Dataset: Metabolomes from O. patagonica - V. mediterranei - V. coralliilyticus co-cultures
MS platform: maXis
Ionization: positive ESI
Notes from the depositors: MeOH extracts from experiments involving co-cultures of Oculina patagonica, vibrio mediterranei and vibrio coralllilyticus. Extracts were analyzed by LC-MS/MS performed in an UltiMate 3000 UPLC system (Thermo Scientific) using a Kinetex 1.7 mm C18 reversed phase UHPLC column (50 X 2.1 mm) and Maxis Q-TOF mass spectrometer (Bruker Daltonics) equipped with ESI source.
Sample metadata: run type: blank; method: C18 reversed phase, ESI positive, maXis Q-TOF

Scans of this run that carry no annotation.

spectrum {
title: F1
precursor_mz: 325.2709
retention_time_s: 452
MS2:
  mz 137.131 intens 14
  mz 158.046 intens 20
  mz 165.160 intens 15
  mz 178.165 intens 21
  mz 187.171 intens 18
  mz 241.196 intens 16
  mz 248.145 intens 15
  mz 282.331 intens 19
  mz 311.295 intens 18
  mz 325.273 intens 100
}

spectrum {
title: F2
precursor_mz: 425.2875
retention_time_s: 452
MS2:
  mz 123.121 intens 4
  mz 153.000 intens 4
  mz 173.136 intens 3
  mz 195.122 intens 4
  mz 215.185 intens 4
  mz 228.275 intens 3
  mz 315.116 intens 6
  mz 422.378 intens 7
  mz 423.258 intens 7
  mz 425.289 intens 100
}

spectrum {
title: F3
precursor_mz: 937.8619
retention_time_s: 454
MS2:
  mz 179.003 intens 12
  mz 194.994 intens 14
  mz 198.013 intens 14
  mz 213.009 intens 32
  mz 214.982 intens 10
  mz 229.000 intens 25
  mz 230.992 intens 10
  mz 435.272 intens 18
  mz 449.291 intens 17
  mz 937.863 intens 100
}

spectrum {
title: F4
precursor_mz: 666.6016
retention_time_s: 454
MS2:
  mz 121.015 intens 31
  mz 137.010 intens 26
  mz 153.006 intens 39
  mz 155.019 intens 32
  mz 171.015 intens 100
  mz 373.294 intens 16
  mz 391.304 intens 46
  mz 392.317 intens 14
  mz 622.032 intens 35
  mz 643.581 intens 18
}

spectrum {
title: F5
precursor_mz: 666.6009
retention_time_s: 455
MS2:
  mz 121.014 intens 49
  mz 137.008 intens 54
  mz 153.003 intens 46
  mz 155.018 intens 35
  mz 171.014 intens 100
  mz 391.309 intens 56
  mz 392.309 intens 11
  mz 622.031 intens 19
  mz 643.587 intens 12
  mz 644.592 intens 10
}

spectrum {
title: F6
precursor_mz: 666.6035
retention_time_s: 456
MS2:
  mz 121.013 intens 34
  mz 137.009 intens 68
  mz 153.003 intens 45
  mz 155.018 intens 35
  mz 171.015 intens 100
  mz 173.009 intens 10
  mz 391.306 intens 55
  mz 392.309 intens 24
  mz 622.026 intens 26
  mz 643.581 intens 16
}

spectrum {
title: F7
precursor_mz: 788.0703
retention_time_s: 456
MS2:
  mz 160.025 intens 22
  mz 184.074 intens 19
  mz 185.072 intens 14
  mz 233.057 intens 13
  mz 248.072 intens 12
  mz 248.158 intens 12
  mz 255.142 intens 12
  mz 290.111 intens 16
  mz 443.294 intens 17
  mz 788.070 intens 100
}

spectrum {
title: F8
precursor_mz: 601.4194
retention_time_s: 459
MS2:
  mz 115.071 intens 60
  mz 117.092 intens 81
  mz 175.129 intens 100
  mz 176.138 intens 60
  mz 305.246 intens 66
  mz 313.200 intens 67
  mz 371.239 intens 51
  mz 503.314 intens 50
  mz 598.562 intens 74
  mz 599.568 intens 64
}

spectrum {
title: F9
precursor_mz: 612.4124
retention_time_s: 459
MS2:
  mz 117.091 intens 4
  mz 129.057 intens 2
  mz 192.171 intens 2
  mz 216.148 intens 3
  mz 448.279 intens 2
  mz 609.324 intens 4
  mz 609.406 intens 3
  mz 609.570 intens 3
  mz 610.361 intens 4
  mz 612.411 intens 100
}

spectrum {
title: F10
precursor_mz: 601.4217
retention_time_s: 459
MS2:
  mz 117.091 intens 100
  mz 175.135 intens 62
  mz 233.175 intens 71
  mz 291.196 intens 19
  mz 313.202 intens 37
  mz 335.252 intens 19
  mz 371.243 intens 15
  mz 431.297 intens 15
  mz 598.565 intens 18
  mz 599.151 intens 15
}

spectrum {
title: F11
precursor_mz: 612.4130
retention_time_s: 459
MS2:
  mz 117.090 intens 2
  mz 176.161 intens 2
  mz 197.999 intens 2
  mz 233.169 intens 2
  mz 234.179 intens 2
  mz 363.267 intens 2
  mz 447.298 intens 2
  mz 609.370 intens 2
  mz 610.434 intens 2
  mz 612.411 intens 100
}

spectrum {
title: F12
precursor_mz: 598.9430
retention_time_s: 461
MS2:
  mz 117.090 intens 100
  mz 117.118 intens 23
  mz 149.130 intens 22
  mz 175.132 intens 35
  mz 186.124 intens 30
  mz 291.218 intens 35
  mz 313.289 intens 25
  mz 475.321 intens 23
  mz 505.336 intens 25
  mz 597.302 intens 23
}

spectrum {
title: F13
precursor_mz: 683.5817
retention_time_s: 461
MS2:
  mz 203.140 intens 21
  mz 350.274 intens 100
  mz 350.777 intens 32
  mz 351.278 intens 40
  mz 353.281 intens 86
  mz 354.289 intens 24
  mz 359.276 intens 54
  mz 359.779 intens 35
  mz 368.796 intens 28
  mz 391.301 intens 23
}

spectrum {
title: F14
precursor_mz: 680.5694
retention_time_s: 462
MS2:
  mz 350.271 intens 32
  mz 350.778 intens 20
  mz 353.285 intens 100
  mz 354.294 intens 10
  mz 359.276 intens 35
  mz 359.784 intens 11
  mz 360.285 intens 12
  mz 368.291 intens 11
  mz 515.921 intens 17
  mz 643.615 intens 11
}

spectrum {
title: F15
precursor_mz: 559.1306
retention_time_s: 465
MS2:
  mz 223.062 intens 9
  mz 224.065 intens 6
  mz 225.043 intens 7
  mz 227.041 intens 4
  mz 283.046 intens 5
  mz 301.058 intens 7
  mz 355.066 intens 5
  mz 357.066 intens 10
  mz 358.064 intens 6
  mz 559.129 intens 100
}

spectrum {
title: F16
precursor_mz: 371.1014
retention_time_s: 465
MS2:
  mz 149.045 intens 14
  mz 267.000 intens 79
  mz 268.002 intens 17
  mz 268.980 intens 29
  mz 281.053 intens 22
  mz 285.011 intens 100
  mz 286.011 intens 24
  mz 287.008 intens 11
  mz 299.064 intens 36
  mz 300.062 intens 11
}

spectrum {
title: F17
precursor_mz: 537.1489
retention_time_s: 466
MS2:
  mz 223.064 intens 60
  mz 225.044 intens 56
  mz 266.999 intens 46
  mz 281.053 intens 31
  mz 285.010 intens 78
  mz 299.061 intens 52
  mz 300.062 intens 19
  mz 355.070 intens 100
  mz 356.071 intens 35
  mz 357.066 intens 22
}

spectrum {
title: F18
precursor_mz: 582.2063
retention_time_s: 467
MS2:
  mz 95.088 intens 64
  mz 101.044 intens 51
  mz 109.100 intens 55
  mz 223.074 intens 50
  mz 313.297 intens 66
  mz 329.252 intens 53
  mz 352.951 intens 50
  mz 563.523 intens 100
  mz 564.344 intens 53
  mz 565.500 intens 49
}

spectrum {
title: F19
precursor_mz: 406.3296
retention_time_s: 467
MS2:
  mz 133.013 intens 7
  mz 165.019 intens 12
  mz 177.122 intens 7
  mz 321.213 intens 8
  mz 328.021 intens 7
  mz 360.323 intens 100
  mz 361.329 intens 42
  mz 362.333 intens 7
  mz 364.291 intens 7
  mz 406.327 intens 64
}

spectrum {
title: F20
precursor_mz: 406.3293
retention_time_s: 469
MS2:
  mz 155.016 intens 14
  mz 180.072 intens 14
  mz 181.101 intens 13
  mz 202.146 intens 12
  mz 332.965 intens 16
  mz 339.217 intens 40
  mz 360.323 intens 100
  mz 361.324 intens 36
  mz 362.334 intens 14
  mz 406.325 intens 71
}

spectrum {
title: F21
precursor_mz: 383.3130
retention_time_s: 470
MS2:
  mz 111.080 intens 11
  mz 114.090 intens 8
  mz 132.999 intens 6
  mz 135.118 intens 9
  mz 139.099 intens 7
  mz 149.145 intens 7
  mz 177.086 intens 7
  mz 303.305 intens 8
  mz 338.342 intens 13
  mz 383.309 intens 100
}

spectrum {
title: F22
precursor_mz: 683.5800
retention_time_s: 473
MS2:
  mz 215.133 intens 14
  mz 341.268 intens 31
  mz 341.771 intens 18
  mz 350.275 intens 48
  mz 350.772 intens 22
  mz 351.262 intens 11
  mz 353.285 intens 100
  mz 359.281 intens 46
  mz 359.781 intens 23
  mz 368.282 intens 13
}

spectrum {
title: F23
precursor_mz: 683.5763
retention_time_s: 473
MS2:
  mz 153.004 intens 17
  mz 341.273 intens 36
  mz 341.771 intens 19
  mz 350.278 intens 51
  mz 350.775 intens 17
  mz 353.282 intens 100
  mz 354.292 intens 16
  mz 359.281 intens 23
  mz 359.781 intens 23
  mz 391.301 intens 16
}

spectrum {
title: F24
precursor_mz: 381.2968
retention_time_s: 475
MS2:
  mz 113.076 intens 20
  mz 114.088 intens 13
  mz 117.075 intens 14
  mz 123.119 intens 18
  mz 185.128 intens 15
  mz 187.150 intens 14
  mz 211.124 intens 13
  mz 247.242 intens 13
  mz 281.290 intens 13
  mz 381.299 intens 100
}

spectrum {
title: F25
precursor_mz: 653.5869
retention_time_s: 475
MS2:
  mz 99.025 intens 36
  mz 109.100 intens 14
  mz 111.115 intens 19
  mz 117.037 intens 100
  mz 311.225 intens 15
  mz 369.316 intens 18
  mz 597.562 intens 13
  mz 650.539 intens 25
  mz 651.403 intens 43
  mz 651.546 intens 12
}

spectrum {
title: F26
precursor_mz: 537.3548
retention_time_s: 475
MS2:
  mz 127.096 intens 7
  mz 164.102 intens 7
  mz 266.998 intens 10
  mz 282.290 intens 10
  mz 341.265 intens 9
  mz 341.772 intens 11
  mz 350.274 intens 41
  mz 350.776 intens 17
  mz 387.254 intens 7
  mz 537.356 intens 100
}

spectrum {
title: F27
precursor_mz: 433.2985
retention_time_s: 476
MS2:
  mz 179.002 intens 100
  mz 180.982 intens 37
  mz 196.974 intens 21
  mz 197.010 intens 53
  mz 198.995 intens 19
  mz 210.988 intens 39
  mz 213.007 intens 46
  mz 214.990 intens 37
  mz 229.002 intens 37
  mz 267.090 intens 21
}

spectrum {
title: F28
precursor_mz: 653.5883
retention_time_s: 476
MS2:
  mz 117.037 intens 100
  mz 135.049 intens 25
  mz 276.264 intens 21
  mz 286.161 intens 24
  mz 395.164 intens 31
  mz 463.305 intens 33
  mz 650.492 intens 27
  mz 651.407 intens 96
  mz 651.460 intens 21
  mz 651.529 intens 36
}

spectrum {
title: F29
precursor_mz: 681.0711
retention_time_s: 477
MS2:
  mz 350.283 intens 38
  mz 350.780 intens 25
  mz 351.275 intens 22
  mz 353.286 intens 100
  mz 354.289 intens 19
  mz 359.281 intens 46
  mz 359.785 intens 22
  mz 360.282 intens 11
  mz 368.286 intens 21
  mz 368.788 intens 11
}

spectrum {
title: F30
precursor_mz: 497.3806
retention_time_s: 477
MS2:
  mz 137.007 intens 16
  mz 153.001 intens 20
  mz 155.019 intens 39
  mz 171.015 intens 100
  mz 224.139 intens 16
  mz 229.012 intens 21
  mz 253.107 intens 17
  mz 361.092 intens 17
  mz 494.561 intens 37
  mz 495.318 intens 19
}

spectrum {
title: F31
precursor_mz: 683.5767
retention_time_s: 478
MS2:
  mz 341.274 intens 39
  mz 341.776 intens 18
  mz 350.277 intens 47
  mz 350.778 intens 29
  mz 351.275 intens 28
  mz 353.284 intens 100
  mz 354.285 intens 25
  mz 359.283 intens 47
  mz 359.785 intens 15
  mz 368.285 intens 17
}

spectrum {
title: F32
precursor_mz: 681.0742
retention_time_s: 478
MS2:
  mz 341.275 intens 11
  mz 350.273 intens 53
  mz 350.781 intens 25
  mz 351.275 intens 19
  mz 353.283 intens 100
  mz 354.286 intens 13
  mz 359.281 intens 32
  mz 359.786 intens 20
  mz 368.287 intens 14
  mz 515.919 intens 8
}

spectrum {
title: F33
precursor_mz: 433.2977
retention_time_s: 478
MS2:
  mz 164.985 intens 42
  mz 179.002 intens 100
  mz 180.975 intens 24
  mz 194.994 intens 58
  mz 196.977 intens 17
  mz 197.013 intens 41
  mz 198.991 intens 48
  mz 213.005 intens 43
  mz 214.987 intens 49
  mz 229.003 intens 95
}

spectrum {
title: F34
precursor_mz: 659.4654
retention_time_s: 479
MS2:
  mz 101.075 intens 52
  mz 117.092 intens 89
  mz 175.135 intens 100
  mz 185.123 intens 51
  mz 233.172 intens 87
  mz 389.254 intens 52
  mz 391.308 intens 56
  mz 447.292 intens 93
  mz 643.585 intens 81
  mz 659.467 intens 49
}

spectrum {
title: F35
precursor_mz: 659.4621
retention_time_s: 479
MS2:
  mz 117.090 intens 56
  mz 175.132 intens 100
  mz 176.139 intens 22
  mz 233.179 intens 54
  mz 255.159 intens 23
  mz 291.212 intens 24
  mz 313.196 intens 25
  mz 505.328 intens 25
  mz 545.366 intens 25
  mz 643.582 intens 28
}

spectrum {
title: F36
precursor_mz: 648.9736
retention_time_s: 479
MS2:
  mz 117.091 intens 100
  mz 139.008 intens 31
  mz 140.036 intens 24
  mz 175.132 intens 61
  mz 319.261 intens 25
  mz 392.306 intens 24
  mz 393.304 intens 40
  mz 627.581 intens 26
  mz 645.580 intens 21
  mz 647.472 intens 27
}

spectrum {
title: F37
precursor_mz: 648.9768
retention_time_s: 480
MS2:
  mz 101.100 intens 15
  mz 117.090 intens 100
  mz 173.011 intens 38
  mz 175.130 intens 67
  mz 233.178 intens 28
  mz 320.290 intens 17
  mz 393.301 intens 17
  mz 645.587 intens 31
  mz 646.605 intens 17
  mz 647.440 intens 16
}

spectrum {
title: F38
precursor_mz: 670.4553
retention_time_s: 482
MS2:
  mz 121.013 intens 6
  mz 137.009 intens 5
  mz 171.013 intens 21
  mz 172.014 intens 5
  mz 175.135 intens 5
  mz 391.306 intens 12
  mz 392.307 intens 15
  mz 644.589 intens 15
  mz 645.592 intens 5
  mz 670.456 intens 100
}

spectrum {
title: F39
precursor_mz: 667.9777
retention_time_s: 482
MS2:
  mz 121.013 intens 25
  mz 137.009 intens 25
  mz 153.004 intens 20
  mz 155.019 intens 15
  mz 171.014 intens 44
  mz 373.292 intens 21
  mz 391.303 intens 100
  mz 392.304 intens 40
  mz 643.588 intens 34
  mz 644.588 intens 34
}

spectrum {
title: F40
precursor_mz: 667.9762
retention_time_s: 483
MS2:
  mz 121.013 intens 33
  mz 137.008 intens 44
  mz 153.002 intens 32
  mz 155.018 intens 22
  mz 171.015 intens 97
  mz 391.306 intens 100
  mz 392.307 intens 28
  mz 622.027 intens 17
  mz 643.583 intens 52
  mz 644.587 intens 30
}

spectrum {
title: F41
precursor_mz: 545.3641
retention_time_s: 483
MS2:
  mz 209.110 intens 7
  mz 263.094 intens 7
  mz 289.108 intens 8
  mz 341.270 intens 11
  mz 379.175 intens 7
  mz 411.991 intens 9
  mz 489.270 intens 8
  mz 542.461 intens 10
  mz 543.304 intens 10
  mz 545.362 intens 100
}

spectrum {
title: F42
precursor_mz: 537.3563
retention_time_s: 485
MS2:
  mz 194.133 intens 5
  mz 206.134 intens 4
  mz 341.272 intens 12
  mz 341.771 intens 4
  mz 350.282 intens 5
  mz 350.776 intens 10
  mz 353.238 intens 5
  mz 360.284 intens 4
  mz 368.786 intens 5
  mz 537.356 intens 100
}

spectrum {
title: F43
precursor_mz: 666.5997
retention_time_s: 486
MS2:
  mz 121.014 intens 57
  mz 137.009 intens 45
  mz 153.004 intens 47
  mz 155.018 intens 35
  mz 171.014 intens 100
  mz 373.296 intens 17
  mz 391.307 intens 61
  mz 392.309 intens 21
  mz 622.029 intens 18
  mz 643.587 intens 15
}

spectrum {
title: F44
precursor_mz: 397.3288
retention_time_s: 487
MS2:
  mz 151.156 intens 6
  mz 156.111 intens 6
  mz 242.286 intens 11
  mz 245.139 intens 5
  mz 267.252 intens 5
  mz 323.217 intens 5
  mz 338.386 intens 5
  mz 341.173 intens 6
  mz 379.319 intens 8
  mz 397.329 intens 100
}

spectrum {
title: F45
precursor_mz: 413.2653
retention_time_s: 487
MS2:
  mz 113.019 intens 19
  mz 128.107 intens 42
  mz 151.147 intens 18
  mz 198.192 intens 27
  mz 231.116 intens 18
  mz 301.145 intens 25
  mz 309.324 intens 42
  mz 350.272 intens 23
  mz 355.224 intens 100
  mz 356.237 intens 22
}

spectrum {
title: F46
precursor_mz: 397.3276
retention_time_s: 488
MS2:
  mz 107.047 intens 19
  mz 166.989 intens 13
  mz 167.055 intens 16
  mz 237.179 intens 16
  mz 249.010 intens 13
  mz 305.185 intens 13
  mz 329.119 intens 17
  mz 395.277 intens 22
  mz 395.312 intens 16
  mz 397.327 intens 100
}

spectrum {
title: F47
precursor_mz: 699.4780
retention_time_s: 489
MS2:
  mz 194.993 intens 6
  mz 197.013 intens 11
  mz 214.002 intens 10
  mz 229.003 intens 6
  mz 247.012 intens 6
  mz 370.315 intens 6
  mz 412.753 intens 5
  mz 441.326 intens 5
  mz 697.507 intens 7
  mz 699.474 intens 100
}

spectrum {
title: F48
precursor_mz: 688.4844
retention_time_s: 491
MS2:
  mz 117.093 intens 100
  mz 175.133 intens 65
  mz 233.176 intens 42
  mz 353.288 intens 34
  mz 354.285 intens 57
  mz 355.287 intens 32
  mz 356.282 intens 14
  mz 371.237 intens 12
  mz 389.253 intens 11
  mz 447.294 intens 10
}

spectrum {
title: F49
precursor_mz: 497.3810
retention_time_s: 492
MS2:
  mz 121.012 intens 21
  mz 121.103 intens 18
  mz 122.015 intens 23
  mz 122.976 intens 28
  mz 137.007 intens 45
  mz 171.013 intens 100
  mz 172.020 intens 33
  mz 494.575 intens 36
  mz 495.339 intens 21
  mz 497.375 intens 55
}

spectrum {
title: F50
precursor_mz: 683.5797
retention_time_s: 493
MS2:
  mz 341.273 intens 14
  mz 341.773 intens 14
  mz 350.271 intens 40
  mz 350.774 intens 16
  mz 353.281 intens 100
  mz 354.285 intens 19
  mz 355.285 intens 10
  mz 359.278 intens 36
  mz 359.782 intens 14
  mz 368.286 intens 14
}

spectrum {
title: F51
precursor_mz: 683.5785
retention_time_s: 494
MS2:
  mz 117.091 intens 12
  mz 341.271 intens 16
  mz 341.769 intens 12
  mz 350.276 intens 26
  mz 350.782 intens 16
  mz 351.280 intens 17
  mz 353.285 intens 100
  mz 354.290 intens 23
  mz 359.284 intens 23
  mz 359.781 intens 19
}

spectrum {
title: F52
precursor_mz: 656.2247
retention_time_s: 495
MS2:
  mz 167.060 intens 44
  mz 221.087 intens 40
  mz 239.092 intens 39
  mz 285.014 intens 48
  mz 299.059 intens 43
  mz 350.768 intens 41
  mz 355.072 intens 100
  mz 356.073 intens 71
  mz 359.284 intens 54
  mz 654.426 intens 41
}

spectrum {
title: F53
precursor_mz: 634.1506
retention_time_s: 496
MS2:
  mz 223.065 intens 4
  mz 281.049 intens 4
  mz 283.053 intens 4
  mz 286.005 intens 4
  mz 301.060 intens 4
  mz 356.071 intens 5
  mz 357.067 intens 9
  mz 358.070 intens 6
  mz 359.064 intens 7
  mz 634.150 intens 100
}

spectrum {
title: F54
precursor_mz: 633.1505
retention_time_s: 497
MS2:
  mz 223.062 intens 10
  mz 225.043 intens 6
  mz 226.043 intens 6
  mz 299.063 intens 8
  mz 300.060 intens 6
  mz 301.063 intens 7
  mz 355.069 intens 10
  mz 356.074 intens 10
  mz 357.067 intens 24
  mz 633.150 intens 100
}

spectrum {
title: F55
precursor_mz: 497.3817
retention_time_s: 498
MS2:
  mz 95.086 intens 30
  mz 97.090 intens 25
  mz 121.013 intens 54
  mz 137.008 intens 100
  mz 153.010 intens 46
  mz 155.019 intens 96
  mz 171.016 intens 79
  mz 223.112 intens 27
  mz 223.177 intens 25
  mz 494.569 intens 38
}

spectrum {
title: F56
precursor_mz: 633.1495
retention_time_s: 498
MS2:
  mz 121.090 intens 10
  mz 149.085 intens 9
  mz 223.062 intens 16
  mz 224.069 intens 11
  mz 226.056 intens 8
  mz 283.060 intens 9
  mz 285.008 intens 10
  mz 357.055 intens 11
  mz 631.495 intens 10
  mz 633.149 intens 100
}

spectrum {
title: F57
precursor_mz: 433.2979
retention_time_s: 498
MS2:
  mz 164.986 intens 48
  mz 179.002 intens 100
  mz 180.983 intens 29
  mz 194.999 intens 69
  mz 197.013 intens 50
  mz 198.992 intens 44
  mz 210.991 intens 26
  mz 213.007 intens 87
  mz 214.986 intens 43
  mz 229.002 intens 75
}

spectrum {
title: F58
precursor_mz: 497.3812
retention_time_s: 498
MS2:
  mz 121.014 intens 48
  mz 137.010 intens 80
  mz 153.999 intens 18
  mz 155.019 intens 22
  mz 171.013 intens 100
  mz 189.018 intens 22
  mz 359.785 intens 16
  mz 494.572 intens 18
  mz 495.563 intens 22
  mz 497.383 intens 20
}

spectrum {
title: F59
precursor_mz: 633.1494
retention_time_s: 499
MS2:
  mz 113.135 intens 13
  mz 115.044 intens 14
  mz 140.035 intens 13
  mz 173.139 intens 22
  mz 287.010 intens 13
  mz 341.266 intens 19
  mz 357.070 intens 27
  mz 631.405 intens 18
  mz 631.466 intens 14
  mz 633.146 intens 100
}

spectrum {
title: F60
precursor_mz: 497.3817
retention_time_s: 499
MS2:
  mz 121.014 intens 30
  mz 137.007 intens 42
  mz 151.023 intens 17
  mz 153.004 intens 33
  mz 155.018 intens 53
  mz 171.014 intens 100
  mz 494.555 intens 26
  mz 494.579 intens 26
  mz 495.567 intens 23
  mz 497.384 intens 54
}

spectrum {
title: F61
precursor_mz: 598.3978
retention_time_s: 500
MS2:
  mz 156.113 intens 10
  mz 175.096 intens 10
  mz 197.002 intens 10
  mz 221.226 intens 10
  mz 324.287 intens 15
  mz 433.298 intens 18
  mz 558.015 intens 11
  mz 595.387 intens 15
  mz 595.569 intens 14
  mz 598.397 intens 100
}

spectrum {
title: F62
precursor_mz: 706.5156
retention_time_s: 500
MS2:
  mz 117.090 intens 100
  mz 175.131 intens 91
  mz 176.137 intens 24
  mz 188.049 intens 36
  mz 233.177 intens 65
  mz 291.211 intens 34
  mz 309.237 intens 32
  mz 366.756 intens 23
  mz 367.264 intens 22
  mz 703.541 intens 47
}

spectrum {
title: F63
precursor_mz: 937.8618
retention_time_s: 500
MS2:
  mz 179.002 intens 20
  mz 194.995 intens 14
  mz 197.013 intens 19
  mz 198.994 intens 14
  mz 213.007 intens 22
  mz 214.990 intens 14
  mz 229.001 intens 31
  mz 435.283 intens 21
  mz 449.292 intens 18
  mz 937.857 intens 100
}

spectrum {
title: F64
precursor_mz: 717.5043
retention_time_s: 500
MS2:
  mz 117.092 intens 66
  mz 157.119 intens 31
  mz 175.133 intens 100
  mz 186.142 intens 27
  mz 233.177 intens 33
  mz 291.221 intens 29
  mz 313.203 intens 55
  mz 389.254 intens 26
  mz 389.332 intens 28
  mz 715.552 intens 27
}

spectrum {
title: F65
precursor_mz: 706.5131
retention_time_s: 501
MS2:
  mz 115.077 intens 12
  mz 117.090 intens 96
  mz 133.088 intens 15
  mz 146.113 intens 12
  mz 175.134 intens 100
  mz 188.045 intens 18
  mz 233.175 intens 44
  mz 689.468 intens 13
  mz 703.572 intens 11
  mz 704.564 intens 12
}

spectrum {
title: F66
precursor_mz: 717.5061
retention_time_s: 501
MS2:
  mz 115.076 intens 13
  mz 117.091 intens 46
  mz 118.094 intens 14
  mz 175.133 intens 100
  mz 233.175 intens 46
  mz 291.216 intens 25
  mz 313.199 intens 24
  mz 389.249 intens 34
  mz 715.552 intens 15
  mz 717.517 intens 15
}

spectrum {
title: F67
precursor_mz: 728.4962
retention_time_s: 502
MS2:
  mz 117.090 intens 1
  mz 175.133 intens 6
  mz 186.129 intens 1
  mz 255.160 intens 2
  mz 291.217 intens 2
  mz 360.255 intens 1
  mz 377.255 intens 1
  mz 690.467 intens 1
  mz 725.978 intens 2
  mz 728.500 intens 100
}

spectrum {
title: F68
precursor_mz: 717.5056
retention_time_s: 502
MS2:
  mz 117.092 intens 100
  mz 118.096 intens 14
  mz 175.133 intens 77
  mz 233.178 intens 62
  mz 255.152 intens 17
  mz 291.216 intens 38
  mz 313.203 intens 16
  mz 371.236 intens 14
  mz 389.252 intens 14
  mz 429.286 intens 18
}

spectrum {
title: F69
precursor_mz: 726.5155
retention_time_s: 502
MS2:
  mz 117.092 intens 100
  mz 157.104 intens 28
  mz 175.134 intens 74
  mz 184.079 intens 31
  mz 233.175 intens 74
  mz 255.152 intens 40
  mz 291.216 intens 66
  mz 429.284 intens 42
  mz 448.197 intens 33
  mz 487.334 intens 32
}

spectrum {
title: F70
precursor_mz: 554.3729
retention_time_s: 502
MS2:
  mz 299.056 intens 14
  mz 313.182 intens 100
  mz 315.181 intens 24
  mz 355.079 intens 19
  mz 499.470 intens 15
  mz 518.833 intens 17
  mz 551.630 intens 55
  mz 552.398 intens 23
  mz 552.628 intens 18
  mz 554.376 intens 97
}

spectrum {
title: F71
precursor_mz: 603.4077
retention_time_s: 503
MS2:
  mz 95.090 intens 3
  mz 113.063 intens 3
  mz 147.117 intens 3
  mz 214.123 intens 3
  mz 428.246 intens 3
  mz 601.145 intens 4
  mz 601.331 intens 4
  mz 601.468 intens 6
  mz 601.551 intens 4
  mz 603.411 intens 100
}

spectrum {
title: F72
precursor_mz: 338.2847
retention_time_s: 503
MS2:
  mz 98.085 intens 3
  mz 114.096 intens 3
  mz 116.104 intens 3
  mz 134.098 intens 13
  mz 177.126 intens 5
  mz 226.153 intens 6
  mz 256.257 intens 8
  mz 267.199 intens 10
  mz 317.204 intens 5
  mz 338.280 intens 100
}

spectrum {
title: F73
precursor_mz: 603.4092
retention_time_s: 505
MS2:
  mz 115.076 intens 3
  mz 157.121 intens 9
  mz 216.098 intens 2
  mz 311.968 intens 3
  mz 510.350 intens 2
  mz 559.451 intens 3
  mz 601.175 intens 3
  mz 601.460 intens 4
  mz 601.515 intens 3
  mz 603.407 intens 100
}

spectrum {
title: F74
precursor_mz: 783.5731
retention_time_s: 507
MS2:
  mz 301.142 intens 7
  mz 393.297 intens 100
  mz 394.303 intens 27
  mz 395.305 intens 7
  mz 413.266 intens 64
  mz 414.270 intens 20
}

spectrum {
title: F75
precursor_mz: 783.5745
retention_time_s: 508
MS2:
  mz 184.075 intens 6
  mz 301.140 intens 6
  mz 393.299 intens 100
  mz 394.302 intens 30
  mz 413.267 intens 69
  mz 414.272 intens 17
}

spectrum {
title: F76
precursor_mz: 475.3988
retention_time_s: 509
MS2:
  mz 121.012 intens 45
  mz 122.012 intens 14
  mz 137.010 intens 20
  mz 153.003 intens 34
  mz 155.019 intens 32
  mz 171.013 intens 100
  mz 178.999 intens 28
  mz 223.125 intens 16
  mz 239.111 intens 21
  mz 473.344 intens 15
}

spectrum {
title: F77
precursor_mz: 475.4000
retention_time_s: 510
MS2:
  mz 121.012 intens 72
  mz 137.008 intens 55
  mz 153.003 intens 58
  mz 155.019 intens 55
  mz 156.016 intens 17
  mz 171.014 intens 100
  mz 194.997 intens 31
  mz 205.107 intens 25
  mz 223.119 intens 27
  mz 475.407 intens 19
}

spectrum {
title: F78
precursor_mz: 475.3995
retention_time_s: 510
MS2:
  mz 121.015 intens 34
  mz 137.009 intens 43
  mz 153.004 intens 38
  mz 154.000 intens 8
  mz 155.025 intens 9
  mz 157.016 intens 9
  mz 171.014 intens 100
  mz 172.016 intens 15
  mz 197.012 intens 8
  mz 369.085 intens 9
}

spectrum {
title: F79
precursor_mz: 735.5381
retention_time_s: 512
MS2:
  mz 117.090 intens 74
  mz 118.094 intens 16
  mz 175.133 intens 56
  mz 176.133 intens 13
  mz 204.160 intens 10
  mz 209.118 intens 7
  mz 233.175 intens 64
  mz 291.204 intens 10
  mz 475.404 intens 8
  mz 733.544 intens 100
}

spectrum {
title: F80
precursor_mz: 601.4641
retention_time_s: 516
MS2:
  mz 198.994 intens 3
  mz 219.205 intens 2
  mz 254.822 intens 3
  mz 261.155 intens 2
  mz 282.279 intens 4
  mz 306.257 intens 3
  mz 393.970 intens 3
  mz 435.293 intens 3
  mz 599.164 intens 13
  mz 601.461 intens 100
}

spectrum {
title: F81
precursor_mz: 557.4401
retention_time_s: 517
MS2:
  mz 95.017 intens 4
  mz 123.044 intens 3
  mz 181.111 intens 3
  mz 231.046 intens 3
  mz 282.278 intens 3
  mz 283.025 intens 3
  mz 457.280 intens 3
  mz 540.421 intens 3
  mz 555.451 intens 4
  mz 557.439 intens 100
}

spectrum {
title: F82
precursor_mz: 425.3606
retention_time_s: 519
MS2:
  mz 107.088 intens 4
  mz 133.097 intens 4
  mz 161.061 intens 4
  mz 198.094 intens 7
  mz 247.207 intens 4
  mz 311.221 intens 9
  mz 313.210 intens 5
  mz 359.243 intens 4
  mz 423.334 intens 4
  mz 425.359 intens 100
}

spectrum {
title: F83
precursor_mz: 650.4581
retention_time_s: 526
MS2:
  mz 140.038 intens 73
  mz 142.035 intens 10
  mz 157.123 intens 100
  mz 234.182 intens 10
  mz 273.211 intens 10
  mz 353.232 intens 12
  mz 392.246 intens 54
  mz 393.250 intens 12
  mz 429.287 intens 16
  mz 647.475 intens 12
}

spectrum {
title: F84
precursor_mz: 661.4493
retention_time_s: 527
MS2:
  mz 161.079 intens 5
  mz 180.116 intens 6
  mz 227.141 intens 5
  mz 242.115 intens 4
  mz 264.181 intens 5
  mz 289.860 intens 4
  mz 465.215 intens 5
  mz 497.326 intens 4
  mz 659.439 intens 5
  mz 661.450 intens 100
}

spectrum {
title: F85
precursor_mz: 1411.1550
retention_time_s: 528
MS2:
  mz 270.196 intens 7
  mz 496.443 intens 5
  mz 553.907 intens 11
  mz 554.006 intens 29
  mz 555.008 intens 21
  mz 596.371 intens 6
  mz 599.046 intens 6
  mz 851.173 intens 7
  mz 1409.221 intens 5
  mz 1411.149 intens 100
}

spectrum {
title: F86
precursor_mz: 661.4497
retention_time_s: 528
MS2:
  mz 149.093 intens 12
  mz 157.164 intens 13
  mz 172.069 intens 11
  mz 191.105 intens 19
  mz 245.238 intens 12
  mz 277.209 intens 11
  mz 405.339 intens 11
  mz 523.483 intens 13
  mz 601.404 intens 12
  mz 661.453 intens 100
}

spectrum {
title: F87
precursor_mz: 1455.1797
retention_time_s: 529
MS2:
  mz 242.045 intens 5
  mz 553.481 intens 5
  mz 554.013 intens 19
  mz 555.014 intens 10
  mz 704.086 intens 5
  mz 730.156 intens 5
  mz 819.152 intens 6
  mz 1450.252 intens 7
  mz 1451.220 intens 6
  mz 1455.185 intens 100
}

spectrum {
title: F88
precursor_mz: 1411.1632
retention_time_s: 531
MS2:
  mz 522.040 intens 4
  mz 554.013 intens 27
  mz 554.972 intens 4
  mz 555.022 intens 10
  mz 556.001 intens 14
  mz 642.054 intens 5
  mz 1006.763 intens 6
  mz 1408.178 intens 5
  mz 1409.228 intens 4
  mz 1411.166 intens 100
}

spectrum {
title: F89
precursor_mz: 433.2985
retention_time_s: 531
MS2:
  mz 164.985 intens 49
  mz 179.000 intens 100
  mz 180.979 intens 39
  mz 194.995 intens 46
  mz 197.008 intens 49
  mz 198.992 intens 44
  mz 213.006 intens 51
  mz 214.985 intens 41
  mz 229.000 intens 63
  mz 232.995 intens 21
}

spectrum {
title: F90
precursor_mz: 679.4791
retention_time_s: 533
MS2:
  mz 157.122 intens 100
  mz 215.165 intens 76
  mz 233.174 intens 24
  mz 255.157 intens 33
  mz 313.194 intens 37
  mz 353.225 intens 32
  mz 371.235 intens 48
  mz 429.287 intens 50
  mz 677.434 intens 26
  mz 677.499 intens 30
}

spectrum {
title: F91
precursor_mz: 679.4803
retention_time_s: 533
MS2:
  mz 99.080 intens 28
  mz 157.123 intens 100
  mz 158.126 intens 24
  mz 173.117 intens 18
  mz 175.131 intens 20
  mz 215.165 intens 55
  mz 233.178 intens 21
  mz 295.192 intens 18
  mz 371.238 intens 37
  mz 429.276 intens 24
}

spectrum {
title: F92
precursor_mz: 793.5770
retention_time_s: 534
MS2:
  mz 108.087 intens 12
  mz 117.090 intens 81
  mz 118.093 intens 13
  mz 146.115 intens 17
  mz 175.134 intens 100
  mz 184.074 intens 9
  mz 233.176 intens 50
  mz 234.175 intens 11
  mz 291.215 intens 11
  mz 349.259 intens 9
}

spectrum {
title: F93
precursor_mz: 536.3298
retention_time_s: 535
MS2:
  mz 147.116 intens 9
  mz 253.043 intens 95
  mz 254.045 intens 13
  mz 309.106 intens 93
  mz 310.110 intens 22
  mz 365.168 intens 100
  mz 366.170 intens 25
  mz 421.227 intens 13
  mz 499.275 intens 5
}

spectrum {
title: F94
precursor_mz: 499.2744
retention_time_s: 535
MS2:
  mz 121.015 intens 62
  mz 122.011 intens 23
  mz 137.007 intens 63
  mz 139.008 intens 29
  mz 153.005 intens 36
  mz 155.017 intens 32
  mz 171.014 intens 91
  mz 172.012 intens 51
  mz 497.376 intens 19
  mz 499.270 intens 100
}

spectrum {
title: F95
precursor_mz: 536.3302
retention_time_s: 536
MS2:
  mz 147.118 intens 5
  mz 253.043 intens 80
  mz 254.044 intens 12
  mz 271.049 intens 6
  mz 282.279 intens 7
  mz 309.104 intens 100
  mz 310.106 intens 17
  mz 365.166 intens 85
  mz 366.171 intens 12
  mz 421.233 intens 5
}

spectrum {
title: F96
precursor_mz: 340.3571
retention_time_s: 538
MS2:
  mz 97.064 intens 8
  mz 102.101 intens 8
  mz 109.098 intens 9
  mz 110.094 intens 9
  mz 111.143 intens 10
  mz 144.138 intens 9
  mz 172.161 intens 9
  mz 243.866 intens 8
  mz 277.167 intens 10
  mz 340.356 intens 100
}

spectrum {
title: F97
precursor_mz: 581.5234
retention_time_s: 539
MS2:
  mz 95.090 intens 13
  mz 135.117 intens 13
  mz 280.267 intens 59
  mz 281.264 intens 13
  mz 281.294 intens 38
  mz 282.284 intens 100
  mz 283.282 intens 38
  mz 297.283 intens 27
  mz 299.307 intens 16
  mz 471.228 intens 13
}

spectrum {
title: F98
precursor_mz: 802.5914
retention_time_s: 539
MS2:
  mz 115.078 intens 21
  mz 117.092 intens 85
  mz 175.133 intens 100
  mz 186.123 intens 31
  mz 233.176 intens 71
  mz 291.216 intens 24
  mz 389.257 intens 30
  mz 447.296 intens 30
  mz 800.538 intens 51
  mz 801.043 intens 29
}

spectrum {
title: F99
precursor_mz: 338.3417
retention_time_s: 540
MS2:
  mz 97.067 intens 100
  mz 100.073 intens 70
  mz 154.013 intens 66
  mz 170.149 intens 77
  mz 204.894 intens 56
  mz 207.031 intens 58
  mz 242.188 intens 54
  mz 276.114 intens 65
  mz 281.187 intens 69
  mz 313.204 intens 54
}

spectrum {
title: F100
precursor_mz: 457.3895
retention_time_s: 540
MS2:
  mz 121.011 intens 100
  mz 137.006 intens 36
  mz 153.000 intens 45
  mz 154.006 intens 19
  mz 155.017 intens 45
  mz 157.016 intens 16
  mz 170.986 intens 24
  mz 171.012 intens 92
  mz 233.094 intens 17
  mz 455.328 intens 18
}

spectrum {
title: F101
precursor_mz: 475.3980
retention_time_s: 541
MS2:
  mz 121.014 intens 55
  mz 122.013 intens 10
  mz 137.007 intens 47
  mz 153.002 intens 66
  mz 155.019 intens 27
  mz 171.015 intens 100
  mz 172.015 intens 21
  mz 205.107 intens 18
  mz 223.118 intens 22
  mz 393.296 intens 10
}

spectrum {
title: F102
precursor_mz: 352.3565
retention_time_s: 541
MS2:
  mz 157.007 intens 7
  mz 217.176 intens 5
  mz 233.218 intens 5
  mz 265.236 intens 3
  mz 271.274 intens 4
  mz 284.304 intens 6
  mz 323.228 intens 6
  mz 352.358 intens 100
}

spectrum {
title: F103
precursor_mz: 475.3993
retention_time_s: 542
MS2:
  mz 121.015 intens 71
  mz 137.008 intens 53
  mz 153.004 intens 43
  mz 155.019 intens 34
  mz 171.015 intens 100
  mz 205.108 intens 15
  mz 223.119 intens 16
  mz 239.120 intens 21
  mz 391.304 intens 18
  mz 475.401 intens 16
}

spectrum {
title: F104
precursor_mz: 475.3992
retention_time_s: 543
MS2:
  mz 121.013 intens 68
  mz 137.010 intens 83
  mz 139.007 intens 14
  mz 153.004 intens 68
  mz 155.021 intens 22
  mz 171.014 intens 100
  mz 172.019 intens 20
  mz 223.112 intens 15
  mz 391.308 intens 16
  mz 475.400 intens 16
}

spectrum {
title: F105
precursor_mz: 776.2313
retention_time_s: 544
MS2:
  mz 223.063 intens 38
  mz 281.052 intens 20
  mz 285.009 intens 23
  mz 299.062 intens 47
  mz 341.017 intens 34
  mz 355.070 intens 100
  mz 356.069 intens 31
  mz 359.028 intens 26
  mz 371.100 intens 28
  mz 429.089 intens 24
}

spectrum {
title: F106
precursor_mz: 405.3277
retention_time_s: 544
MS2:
  mz 119.083 intens 7
  mz 151.113 intens 9
  mz 221.212 intens 8
  mz 263.153 intens 9
  mz 264.174 intens 10
  mz 333.233 intens 10
  mz 333.753 intens 8
  mz 334.240 intens 54
  mz 335.242 intens 19
  mz 405.329 intens 100
}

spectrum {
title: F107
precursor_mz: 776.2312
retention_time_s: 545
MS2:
  mz 223.064 intens 31
  mz 281.053 intens 22
  mz 299.064 intens 39
  mz 341.020 intens 19
  mz 355.071 intens 100
  mz 356.071 intens 34
  mz 357.071 intens 25
  mz 359.029 intens 31
  mz 371.102 intens 26
  mz 429.092 intens 21
}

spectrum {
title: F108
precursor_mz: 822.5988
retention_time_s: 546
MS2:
  mz 115.075 intens 14
  mz 117.091 intens 100
  mz 175.134 intens 86
  mz 176.136 intens 14
  mz 223.064 intens 14
  mz 233.176 intens 94
  mz 291.219 intens 25
  mz 355.070 intens 26
  mz 356.072 intens 32
  mz 431.086 intens 15
}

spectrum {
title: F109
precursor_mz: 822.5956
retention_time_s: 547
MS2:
  mz 108.085 intens 8
  mz 115.075 intens 12
  mz 117.092 intens 100
  mz 118.094 intens 7
  mz 157.122 intens 10
  mz 159.140 intens 8
  mz 175.134 intens 64
  mz 233.177 intens 43
  mz 234.180 intens 8
  mz 291.219 intens 10
}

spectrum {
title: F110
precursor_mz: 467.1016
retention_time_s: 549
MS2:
  mz 97.103 intens 5
  mz 113.062 intens 4
  mz 149.048 intens 4
  mz 210.187 intens 7
  mz 229.136 intens 5
  mz 363.270 intens 5
  mz 382.261 intens 4
  mz 424.351 intens 4
  mz 448.444 intens 4
  mz 467.104 intens 100
}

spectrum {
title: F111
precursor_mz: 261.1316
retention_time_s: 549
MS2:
  mz 131.085 intens 13
  mz 161.108 intens 9
  mz 167.060 intens 23
  mz 184.099 intens 100
  mz 185.106 intens 22
  mz 201.109 intens 14
  mz 203.141 intens 9
  mz 220.142 intens 10
  mz 259.118 intens 10
  mz 261.129 intens 75
}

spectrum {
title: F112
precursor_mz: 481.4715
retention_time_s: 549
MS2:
  mz 198.188 intens 20
  mz 199.192 intens 14
  mz 225.235 intens 22
  mz 226.219 intens 74
  mz 227.218 intens 17
  mz 282.279 intens 100
  mz 283.285 intens 14
  mz 299.314 intens 15
  mz 310.311 intens 50
  mz 311.311 intens 10
}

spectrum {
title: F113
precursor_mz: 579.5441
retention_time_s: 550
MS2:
  mz 280.263 intens 30
  mz 282.282 intens 100
  mz 295.273 intens 38
  mz 296.265 intens 40
  mz 309.325 intens 27
  mz 310.311 intens 52
  mz 311.311 intens 37
  mz 323.302 intens 24
  mz 324.290 intens 59
  mz 327.342 intens 28
}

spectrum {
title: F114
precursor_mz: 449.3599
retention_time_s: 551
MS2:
  mz 121.006 intens 8
  mz 137.004 intens 8
  mz 147.074 intens 9
  mz 149.024 intens 100
  mz 150.030 intens 12
  mz 152.038 intens 8
  mz 163.050 intens 10
  mz 173.135 intens 9
  mz 269.102 intens 7
  mz 447.336 intens 8
}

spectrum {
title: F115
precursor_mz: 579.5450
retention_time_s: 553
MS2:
  mz 240.008 intens 21
  mz 253.257 intens 23
  mz 282.279 intens 100
  mz 296.256 intens 57
  mz 299.301 intens 32
  mz 310.307 intens 76
  mz 311.302 intens 28
  mz 313.265 intens 29
  mz 324.294 intens 60
  mz 325.293 intens 41
}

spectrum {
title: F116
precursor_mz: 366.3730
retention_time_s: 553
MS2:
  mz 127.072 intens 7
  mz 150.104 intens 6
  mz 163.153 intens 10
  mz 173.130 intens 11
  mz 225.108 intens 5
  mz 254.820 intens 6
  mz 284.295 intens 7
  mz 364.175 intens 6
  mz 364.290 intens 7
  mz 366.375 intens 100
}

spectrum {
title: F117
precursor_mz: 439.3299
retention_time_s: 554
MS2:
  mz 221.111 intens 36
  mz 222.119 intens 9
  mz 309.200 intens 13
  mz 310.196 intens 13
  mz 327.211 intens 29
  mz 334.232 intens 10
  mz 367.238 intens 100
  mz 368.246 intens 64
  mz 421.305 intens 10
  mz 436.381 intens 15
}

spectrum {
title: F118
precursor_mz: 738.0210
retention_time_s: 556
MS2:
  mz 99.082 intens 23
  mz 115.076 intens 29
  mz 157.123 intens 100
  mz 177.116 intens 32
  mz 215.167 intens 76
  mz 216.169 intens 26
  mz 371.248 intens 29
  mz 527.352 intens 34
  mz 569.390 intens 32
  mz 735.445 intens 29
}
